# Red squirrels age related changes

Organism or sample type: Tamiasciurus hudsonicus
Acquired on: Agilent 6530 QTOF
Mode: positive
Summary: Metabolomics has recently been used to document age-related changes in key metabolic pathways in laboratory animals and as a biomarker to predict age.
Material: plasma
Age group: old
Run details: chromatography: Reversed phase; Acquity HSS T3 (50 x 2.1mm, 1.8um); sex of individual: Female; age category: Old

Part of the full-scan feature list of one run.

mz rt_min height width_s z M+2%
774.449 22.27 6.7e3 3 1 -
337.210 22.27 6.4e3 2 - -
758.429 22.27 6.0e3 6 1 -
730.420 22.27 5.5e3 7 1 -
754.437 22.27 5.4e3 6 1 70
702.404 22.27 5.3e3 6 - -
886.540 22.27 5.1e3 7 - -
714.407 22.27 4.9e3 7 - -
696.425 22.27 4.7e3 4 - -
313.272 22.27 4.5e3 2 - -
432.752 22.27 4.5e3 5 - -
662.393 22.27 4.1e3 6 - -
851.534 22.27 3.8e3 3 - -
698.407 22.27 3.7e3 3 - -
810.469 22.27 3.7e3 17 - -
340.285 22.27 3.6e3 4 - -
914.536 22.27 3.4e3 7 1 106
816.567 22.28 1.9e4 6 1 -
683.435 22.28 1.7e4 3 1 -
688.386 22.28 1.2e4 5 - -
355.225 22.28 8.1e3 2 - -
815.535 22.28 7.9e3 8 - -
263.236 22.28 5.5e3 2 - -
686.385 22.28 5.4e3 2 1 -
689.398 22.28 5.3e3 8 - -
623.381 22.28 3.7e3 4 - -
727.458 22.28 1.4e4 3 - -
275.635 22.28 4.9e3 6 - -
421.765 22.28 4.4e3 2 - -
524.800 22.29 1.2e4 4 1 -
771.479 22.29 1.1e4 4 - -
765.985 22.29 9.0e3 4 - -
523.802 22.29 4.3e3 3 - -
298.146 22.29 3.9e3 6 - -
277.135 22.29 3.5e3 6 - -
819.992 22.29 3.5e3 4 1 -
771.965 22.30 1.1e4 4 2 -
770.963 22.30 4.6e3 4 - -
478.328 22.32 7.2e3 7 - -
949.620 22.33 6.1e3 2 1 -
